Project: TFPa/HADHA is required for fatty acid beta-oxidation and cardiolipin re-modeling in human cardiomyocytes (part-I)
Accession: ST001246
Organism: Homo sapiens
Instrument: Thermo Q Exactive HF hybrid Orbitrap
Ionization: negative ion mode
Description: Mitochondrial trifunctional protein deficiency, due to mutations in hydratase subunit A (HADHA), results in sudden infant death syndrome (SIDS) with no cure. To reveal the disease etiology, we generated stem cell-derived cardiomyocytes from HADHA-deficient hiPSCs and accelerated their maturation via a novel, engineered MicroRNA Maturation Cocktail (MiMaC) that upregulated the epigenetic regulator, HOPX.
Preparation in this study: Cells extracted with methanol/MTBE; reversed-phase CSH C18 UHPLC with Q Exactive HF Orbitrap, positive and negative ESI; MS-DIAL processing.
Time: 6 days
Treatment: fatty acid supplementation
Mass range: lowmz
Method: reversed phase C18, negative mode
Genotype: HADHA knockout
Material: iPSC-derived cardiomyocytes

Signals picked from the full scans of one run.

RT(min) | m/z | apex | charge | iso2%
10.16 | 166.9929 | 1.3e5 | - | -
10.16 | 215.8967 | 1.6e5 | - | -
10.17 | 212.0966 | 1.3e5 | - | -
10.18 | 212.0203 | 8.0e5 | 1 | -
10.19 | 212.0525 | 1.4e5 | - | -
10.19 | 116.9333 | 1.2e5 | - | -
10.20 | 212.0934 | 2.8e5 | - | -
10.22 | 121.9428 | 2.4e5 | - | -
10.22 | 157.9697 | 2.3e5 | - | -
10.22 | 915.7230 | 1.6e5 | 1 | 81
10.22 | 215.8953 | 1.2e5 | - | -
10.23 | 141.0521 | 4.1e5 | - | -
10.23 | 967.7545 | 1.3e5 | - | -
10.23 | 941.7384 | 2.4e5 | 1 | 54
10.23 | 705.5534 | 1.6e5 | - | -
10.24 | 212.9268 | 2.4e5 | - | -
10.24 | 211.2274 | 1.9e5 | - | -
10.24 | 172.9933 | 1.6e5 | - | -
10.25 | 215.8995 | 1.4e5 | - | -
10.26 | 933.7271 | 3.5e5 | - | -
10.26 | 391.3187 | 1.8e5 | - | -
10.26 | 508.3762 | 1.5e5 | - | -
10.26 | 239.0593 | 1.3e5 | - | -
10.26 | 334.9503 | 1.3e5 | - | -
10.26 | 373.0107 | 1.3e5 | - | -
10.28 | 212.1275 | 3.6e5 | - | -
10.28 | 311.2956 | 1.5e5 | - | -
10.28 | 893.6811 | 1.3e5 | - | -
10.29 | 114.9351 | 2.7e5 | - | -
10.29 | 363.2575 | 1.8e5 | - | -
10.29 | 119.9458 | 8.6e5 | - | -
10.29 | 121.9428 | 3.0e5 | - | -
10.29 | 117.0077 | 1.7e5 | - | -
10.29 | 215.8970 | 1.5e5 | - | -
10.29 | 857.7409 | 1.3e5 | - | -
10.29 | 133.0508 | 1.3e5 | - | -
10.30 | 144.0267 | 2.9e5 | - | -
10.30 | 101.9796 | 1.5e5 | - | -
10.30 | 159.9854 | 1.4e5 | - | -
10.31 | 212.1314 | 8.4e5 | - | -
10.31 | 212.0589 | 3.9e5 | - | -
10.31 | 187.0091 | 3.3e5 | - | -
10.32 | 114.9350 | 2.1e5 | - | -
10.32 | 330.9637 | 2.4e5 | - | -
10.32 | 892.7274 | 1.9e5 | - | -
10.32 | 248.9605 | 1.6e5 | - | -
10.32 | 143.0702 | 1.6e5 | - | -
10.33 | 256.9593 | 2.3e5 | - | -
10.33 | 255.0726 | 2.0e5 | - | -
10.33 | 203.0229 | 1.8e5 | - | -
10.34 | 891.7235 | 3.5e5 | - | -
10.34 | 256.0830 | 1.7e5 | - | -
10.34 | 893.7254 | 1.6e5 | 1 | -
10.34 | 178.0613 | 1.6e5 | - | -
10.34 | 215.8996 | 1.5e5 | - | -
10.34 | 927.7678 | 1.4e5 | 1 | -
10.35 | 236.9712 | 3.5e5 | - | -
10.35 | 212.9259 | 1.8e5 | - | -
10.35 | 114.9350 | 1.8e5 | - | -
10.35 | 303.2330 | 1.5e5 | - | -
10.35 | 187.0969 | 1.4e5 | - | -
10.35 | 157.0109 | 1.3e5 | - | -
10.36 | 141.0521 | 6.9e5 | - | -
10.36 | 129.9746 | 3.8e5 | - | -
10.36 | 358.9949 | 3.7e5 | - | -
10.36 | 102.9556 | 2.8e5 | - | -
10.36 | 323.2204 | 2.7e5 | - | -
10.36 | 226.0903 | 2.5e5 | - | -
10.36 | 119.0239 | 2.4e5 | - | -
10.36 | 121.0395 | 2.3e5 | - | -
10.36 | 379.1975 | 2.3e5 | - | -
10.36 | 391.1978 | 2.1e5 | - | -
10.36 | 212.0557 | 2.1e5 | - | -
10.36 | 333.1556 | 2.0e5 | - | -
10.36 | 407.2835 | 2.0e5 | - | -
10.36 | 437.2395 | 1.7e5 | - | -
10.36 | 172.9571 | 1.5e5 | - | -
10.36 | 166.9828 | 1.3e5 | - | -
10.36 | 449.2395 | 1.3e5 | - | -
10.37 | 115.9195 | 8.8e5 | - | -
10.37 | 279.2329 | 2.5e5 | - | -
10.37 | 337.2362 | 2.3e5 | - | -
10.37 | 365.2674 | 2.2e5 | - | -
10.37 | 351.2519 | 2.1e5 | - | -
10.37 | 395.1919 | 1.8e5 | - | -
10.37 | 282.2521 | 1.7e5 | - | -
10.37 | 391.3186 | 1.6e5 | - | -
10.37 | 273.1346 | 1.3e5 | - | -
10.37 | 273.9787 | 1.3e5 | - | -
10.37 | 347.1709 | 1.2e5 | - | -
10.37 | 294.1795 | 2.0e5 | - | -
10.37 | 453.2347 | 1.8e5 | - | -
10.37 | 117.0076 | 1.7e5 | - | -
10.37 | 253.2171 | 1.7e5 | - | -
10.37 | 391.1452 | 1.3e5 | - | -
10.37 | 101.9796 | 1.2e5 | - | -
10.38 | 917.7392 | 3.5e5 | 1 | 51
10.39 | 109.0395 | 3.1e5 | - | -
10.39 | 577.4150 | 3.0e5 | - | -
10.39 | 934.7295 | 1.9e5 | - | -
10.39 | 352.9780 | 1.4e5 | - | -
10.39 | 208.3539 | 1.4e5 | - | -
10.39 | 533.4066 | 1.2e5 | - | -
10.40 | 116.9273 | 6.3e5 | - | -
10.40 | 394.2885 | 2.1e5 | - | -
10.40 | 157.9697 | 2.1e5 | - | -
10.40 | 352.2129 | 1.4e5 | - | -
10.40 | 378.1533 | 1.4e5 | - | -
10.41 | 212.0651 | 8.7e5 | - | -
10.41 | 212.0154 | 6.8e5 | 1 | -
10.42 | 212.0901 | 3.6e5 | - | -
10.42 | 114.9350 | 2.0e5 | - | -
10.42 | 316.9845 | 1.5e5 | - | -
10.43 | 331.2675 | 5.5e5 | - | -
10.43 | 473.2822 | 1.6e5 | - | -
10.43 | 575.1380 | 1.2e5 | - | -
10.43 | 578.4175 | 1.2e5 | - | -
10.44 | 212.1341 | 5.6e5 | - | -
10.44 | 211.2280 | 2.0e5 | - | -
10.44 | 166.9929 | 1.6e5 | - | -
10.44 | 269.2124 | 1.6e5 | - | -
10.45 | 212.0180 | 7.9e5 | - | -
10.45 | 141.0521 | 4.5e5 | - | -
10.45 | 258.2518 | 2.0e5 | - | -
10.45 | 121.0283 | 2.0e5 | - | -
10.45 | 317.1607 | 1.5e5 | - | -
10.45 | 158.9381 | 1.5e5 | - | -
10.45 | 140.9850 | 1.5e5 | - | -
10.45 | 181.0086 | 1.3e5 | - | -
10.45 | 285.2707 | 1.2e5 | - | -
10.45 | 394.2632 | 3.6e5 | - | -
10.45 | 403.3069 | 2.2e5 | - | -
10.45 | 391.2587 | 1.8e5 | - | -
10.45 | 145.0506 | 1.6e5 | - | -
10.45 | 563.3991 | 1.3e5 | - | -
10.45 | 185.0815 | 1.3e5 | - | -
10.45 | 208.3537 | 1.3e5 | - | -
10.46 | 389.2913 | 1.8e5 | - | -
10.46 | 620.4645 | 1.8e5 | - | -
10.47 | 605.4471 | 1.5e5 | - | -
10.48 | 107.0238 | 1.7e5 | - | -
10.49 | 102.9307 | 2.0e5 | - | -
10.50 | 139.0059 | 7.3e5 | - | -
10.50 | 243.9530 | 5.4e5 | - | -
10.50 | 933.7278 | 2.9e5 | - | -
10.50 | 892.6825 | 2.7e5 | - | -
10.50 | 777.5933 | 2.3e5 | - | -
10.50 | 160.9729 | 2.2e5 | - | -
10.50 | 116.9197 | 2.2e5 | - | -
10.50 | 493.3598 | 1.9e5 | - | -
10.50 | 118.9683 | 1.5e5 | - | -
10.50 | 159.9853 | 1.4e5 | - | -
10.50 | 445.3538 | 1.3e5 | - | -
10.51 | 212.0861 | 9.0e5 | - | -
10.51 | 212.0196 | 7.8e5 | 1 | -
10.52 | 134.0460 | 1.8e5 | - | -
10.53 | 212.0590 | 3.4e5 | - | -
10.53 | 212.9259 | 2.0e5 | - | -
10.53 | 211.2280 | 1.9e5 | - | -
10.55 | 151.0390 | 2.0e5 | - | -
10.55 | 141.0521 | 4.4e5 | - | -
10.55 | 178.9421 | 1.4e5 | - | -
10.56 | 212.0967 | 1.2e5 | - | -
10.58 | 145.0506 | 1.3e5 | - | -
10.58 | 212.0198 | 8.0e5 | - | -
10.59 | 352.9782 | 1.4e5 | - | -
10.60 | 114.9351 | 2.2e5 | - | -
10.61 | 212.0524 | 1.3e5 | - | -
10.61 | 212.0859 | 8.4e5 | - | -
10.61 | 212.0933 | 2.3e5 | - | -
10.61 | 220.0198 | 1.6e5 | - | -
10.63 | 144.0267 | 2.4e5 | - | -
10.63 | 159.9780 | 2.2e5 | - | -
10.64 | 211.2297 | 1.5e5 | - | -
10.64 | 212.9245 | 1.4e5 | - | -
10.64 | 345.1377 | 1.4e5 | - | -
10.64 | 212.9269 | 2.7e5 | - | -
10.64 | 211.2273 | 2.4e5 | - | -
10.65 | 121.9428 | 3.4e5 | - | -
10.65 | 159.9854 | 1.6e5 | - | -
10.66 | 212.0900 | 3.9e5 | - | -
10.66 | 943.7534 | 2.3e5 | 1 | 54
10.67 | 284.9906 | 3.7e5 | - | -
10.67 | 379.1978 | 3.3e5 | - | -
10.67 | 365.2674 | 2.1e5 | - | -
10.67 | 114.9350 | 1.7e5 | - | -
10.67 | 391.1463 | 1.4e5 | - | -
10.67 | 449.2395 | 1.2e5 | - | -
10.68 | 337.2363 | 2.9e5 | - | -
10.68 | 341.1278 | 1.9e5 | - | -
10.68 | 867.7235 | 1.8e5 | - | -
10.68 | 705.5538 | 1.7e5 | 1 | -
10.68 | 407.2836 | 1.6e5 | - | -
10.68 | 305.1606 | 1.5e5 | - | -
10.68 | 363.2025 | 1.4e5 | - | -
10.68 | 313.1917 | 1.4e5 | - | -
10.68 | 171.0664 | 1.3e5 | - | -
10.68 | 215.0919 | 1.2e5 | - | -
10.69 | 363.2576 | 2.4e5 | - | -
10.69 | 248.9604 | 1.9e5 | - | -
10.69 | 558.3293 | 1.9e5 | - | -
10.69 | 259.1188 | 1.7e5 | - | -
10.69 | 227.0923 | 1.2e5 | - | -
10.69 | 239.0594 | 1.2e5 | - | -
10.69 | 212.1290 | 7.3e5 | - | -
10.69 | 323.2205 | 4.5e5 | - | -
10.69 | 893.7386 | 3.5e5 | 1 | 46
10.69 | 903.7682 | 2.7e5 | 1 | -
10.69 | 351.2521 | 2.7e5 | - | -
10.69 | 256.9593 | 2.2e5 | - | -
10.69 | 391.1979 | 2.0e5 | - | -
10.69 | 349.2362 | 1.4e5 | - | -
10.69 | 197.0480 | 1.3e5 | - | -
10.69 | 321.1554 | 1.3e5 | - | -
10.69 | 137.0345 | 1.3e5 | - | -
10.70 | 262.9763 | 7.2e5 | - | -
10.70 | 344.9792 | 4.3e5 | - | -
10.70 | 245.0685 | 3.1e5 | - | -
10.70 | 255.0727 | 2.9e5 | - | -
10.70 | 157.0109 | 1.8e5 | - | -
10.70 | 375.2028 | 1.6e5 | - | -
10.70 | 186.0389 | 1.5e5 | - | -
10.70 | 173.0815 | 1.4e5 | - | -
10.70 | 352.2129 | 1.3e5 | - | -
10.71 | 270.9750 | 4.3e5 | - | -
10.71 | 212.0552 | 2.1e5 | - | -
10.71 | 929.7835 | 2.1e5 | 1 | -
10.71 | 172.9571 | 1.9e5 | - | -
10.71 | 380.2729 | 1.4e5 | - | -
10.72 | 185.0814 | 1.6e5 | - | -
10.72 | 172.9934 | 1.5e5 | - | -
10.72 | 391.4266 | 1.3e5 | - | -
10.72 | 159.0659 | 2.5e5 | - | -
10.72 | 220.9598 | 2.2e5 | - | -
10.72 | 273.9788 | 1.9e5 | - | -
10.72 | 243.1237 | 1.3e5 | - | -
10.72 | 145.0502 | 1.3e5 | - | -
10.73 | 188.9710 | 8.5e5 | - | -
10.73 | 141.0522 | 6.2e5 | - | -
10.73 | 142.9952 | 1.7e5 | - | -
10.73 | 437.2393 | 1.5e5 | - | -
10.73 | 166.9829 | 1.4e5 | - | -
10.74 | 212.0201 | 7.5e5 | - | -
10.74 | 113.0596 | 2.8e5 | - | -
10.74 | 185.0463 | 1.9e5 | - | -
10.74 | 246.0613 | 1.5e5 | - | -
10.74 | 345.1557 | 1.2e5 | - | -
10.74 | 619.4620 | 4.6e5 | - | -
10.74 | 919.7546 | 4.1e5 | 1 | 47
10.74 | 383.1748 | 3.4e5 | - | -
10.74 | 359.1536 | 3.3e5 | - | -
10.74 | 417.3224 | 3.1e5 | - | -
10.74 | 330.9637 | 2.6e5 | - | -
10.74 | 174.9546 | 2.5e5 | - | -
10.74 | 391.2587 | 2.3e5 | - | -
10.74 | 333.1556 | 2.3e5 | - | -
10.74 | 134.0460 | 2.2e5 | - | -
10.74 | 578.4179 | 2.1e5 | - | -
10.74 | 453.2348 | 2.0e5 | - | -
10.74 | 469.2656 | 1.9e5 | - | -
10.74 | 329.1913 | 1.9e5 | - | -
10.74 | 282.2521 | 1.8e5 | - | -
10.74 | 407.1921 | 1.8e5 | - | -
10.74 | 241.1080 | 1.8e5 | - | -
10.74 | 317.1606 | 1.7e5 | - | -
10.74 | 203.0229 | 1.7e5 | - | -
10.74 | 240.1058 | 1.6e5 | - | -
10.74 | 199.1699 | 1.6e5 | - | -
10.74 | 273.1347 | 1.5e5 | - | -
10.74 | 672.4165 | 1.5e5 | - | -
10.74 | 405.2680 | 1.3e5 | - | -
10.74 | 287.1144 | 1.3e5 | - | -
10.74 | 391.4343 | 1.2e5 | - | -
10.74 | 373.1869 | 1.2e5 | - | -
10.74 | 143.1067 | 1.2e5 | - | -
10.74 | 403.1974 | 1.2e5 | - | -
10.74 | 221.1544 | 1.2e5 | - | -
10.75 | 212.0590 | 3.8e5 | - | -
10.75 | 114.9350 | 2.5e5 | - | -
10.75 | 212.0935 | 2.5e5 | - | -
10.75 | 239.0955 | 2.1e5 | - | -
10.75 | 143.0703 | 1.3e5 | - | -
10.76 | 211.2292 | 2.1e5 | - | -
10.76 | 212.9255 | 2.1e5 | - | -
10.76 | 212.0968 | 1.5e5 | - | -
10.76 | 180.9722 | 1.3e5 | - | -
10.78 | 212.1003 | 1.4e5 | - | -
10.78 | 128.0342 | 1.3e5 | - | -
10.78 | 212.0183 | 7.8e5 | - | -
10.78 | 212.0556 | 2.1e5 | - | -
10.78 | 215.8966 | 1.5e5 | - | -
10.79 | 144.0266 | 1.8e5 | - | -
10.79 | 208.3502 | 1.4e5 | - | -
10.79 | 115.0290 | 1.3e5 | - | -
10.80 | 212.1280 | 5.8e5 | - | -
10.80 | 820.6431 | 2.2e5 | - | -
10.83 | 493.3601 | 1.7e5 | - | -
10.83 | 935.7297 | 1.4e5 | - | -
10.83 | 208.3531 | 1.4e5 | - | -
10.83 | 891.6803 | 3.7e5 | - | -
10.83 | 508.3763 | 1.5e5 | - | -
10.84 | 142.0400 | 1.6e5 | - | -
10.84 | 215.8998 | 1.3e5 | - | -
10.86 | 212.0558 | 2.4e5 | - | -
10.86 | 129.0546 | 1.3e5 | - | -
10.86 | 139.0060 | 6.4e5 | - | -
10.86 | 121.9429 | 2.5e5 | - | -
10.86 | 144.0268 | 1.9e5 | - | -
10.86 | 391.2590 | 1.7e5 | - | -
10.86 | 1001.8080 | 1.6e5 | - | -
10.86 | 300.1271 | 1.2e5 | - | -
10.87 | 116.9273 | 7.2e5 | - | -
10.87 | 119.9458 | 7.1e5 | - | -
10.87 | 243.9530 | 6.4e5 | - | -
10.87 | 115.0752 | 1.6e5 | - | -
10.87 | 223.9845 | 1.5e5 | - | -
10.87 | 945.7706 | 1.4e5 | - | -
10.87 | 831.6603 | 1.3e5 | - | -
10.88 | 212.0934 | 2.1e5 | - | -
10.89 | 114.9351 | 2.4e5 | - | -
10.90 | 212.0163 | 6.8e5 | - | -
10.95 | 139.0060 | 6.4e5 | - | -
10.95 | 212.1280 | 5.2e5 | - | -
10.95 | 160.9729 | 2.7e5 | - | -
10.95 | 339.2330 | 2.3e5 | - | -
10.95 | 469.2658 | 1.6e5 | - | -
10.95 | 777.5938 | 1.5e5 | - | -
10.95 | 101.9325 | 7.7e5 | - | -
10.95 | 116.9197 | 2.3e5 | - | -
10.95 | 122.0348 | 2.1e5 | - | -
10.95 | 212.9264 | 1.8e5 | - | -
10.95 | 365.2676 | 1.6e5 | - | -
10.95 | 172.9572 | 1.4e5 | - | -
10.95 | 332.2706 | 1.3e5 | - | -
10.95 | 305.0231 | 1.2e5 | - | -
10.96 | 220.0198 | 1.7e5 | - | -
10.96 | 212.0968 | 1.3e5 | - | -
10.97 | 211.2264 | 1.3e5 | - | -
10.98 | 212.0187 | 7.9e5 | - | -
10.99 | 158.9381 | 1.8e5 | - | -
10.99 | 212.1337 | 6.5e5 | 1 | -
11.00 | 212.0933 | 2.4e5 | - | -
11.00 | 370.2441 | 1.6e5 | - | -
11.00 | 208.3533 | 1.4e5 | - | -
11.00 | 215.8963 | 1.4e5 | - | -
11.01 | 481.3310 | 1.4e5 | - | -
11.01 | 326.1876 | 1.2e5 | - | -
11.05 | 891.6799 | 1.9e5 | - | -
11.05 | 391.2587 | 1.7e5 | - | -
11.06 | 577.4149 | 2.8e5 | - | -
11.06 | 820.6435 | 1.8e5 | 1 | -
11.06 | 445.3538 | 1.4e5 | - | -
11.06 | 330.9636 | 1.9e5 | - | -
11.06 | 620.4643 | 1.6e5 | - | -
11.07 | 211.2273 | 2.0e5 | - | -
11.07 | 256.0829 | 1.7e5 | - | -
11.07 | 895.7542 | 1.6e5 | - | -
11.07 | 391.1977 | 1.6e5 | - | -
11.07 | 215.0919 | 1.4e5 | - | -
11.07 | 352.2129 | 1.4e5 | - | -
11.07 | 200.9968 | 1.2e5 | - | -
11.08 | 141.0522 | 5.1e5 | - | -
11.08 | 394.2881 | 2.4e5 | - | -
11.08 | 199.1698 | 1.5e5 | - | -
11.08 | 248.9605 | 1.4e5 | - | -
11.09 | 212.1341 | 5.1e5 | - | -
11.09 | 256.9592 | 1.7e5 | - | -
11.09 | 389.2912 | 1.5e5 | - | -
11.09 | 208.3535 | 1.4e5 | - | -
11.09 | 185.0814 | 1.3e5 | - | -
11.09 | 922.7731 | 1.3e5 | - | -
11.09 | 212.0162 | 7.5e5 | - | -
11.09 | 114.9350 | 2.3e5 | - | -
11.10 | 212.0480 | 1.3e5 | - | -
11.11 | 223.9845 | 1.3e5 | - | -
11.11 | 378.1538 | 1.3e5 | - | -
11.11 | 435.3408 | 1.3e5 | - | -
11.12 | 351.2519 | 1.4e5 | - | -
11.13 | 212.0858 | 8.6e5 | - | -
11.13 | 144.0267 | 2.2e5 | - | -
11.13 | 253.2172 | 1.2e5 | - | -
11.13 | 157.9697 | 2.1e5 | - | -
11.14 | 134.0461 | 2.4e5 | - | -
11.14 | 777.5939 | 1.6e5 | - | -
11.14 | 919.7124 | 1.5e5 | 1 | -
11.14 | 778.5961 | 1.4e5 | - | -
11.14 | 212.9237 | 1.3e5 | - | -
11.15 | 212.9279 | 2.1e5 | - | -
11.15 | 403.3067 | 1.3e5 | - | -
11.16 | 212.1278 | 5.1e5 | - | -
11.16 | 493.3601 | 1.7e5 | - | -
11.17 | 116.9273 | 7.4e5 | - | -
11.17 | 365.2674 | 2.2e5 | - | -
11.17 | 705.5540 | 1.6e5 | - | -
11.17 | 508.3765 | 1.4e5 | - | -
11.17 | 212.1343 | 4.9e5 | - | -
11.17 | 241.1079 | 1.9e5 | - | -
11.17 | 311.2956 | 1.5e5 | - | -
11.17 | 266.9630 | 1.4e5 | - | -
11.17 | 469.2658 | 1.3e5 | - | -
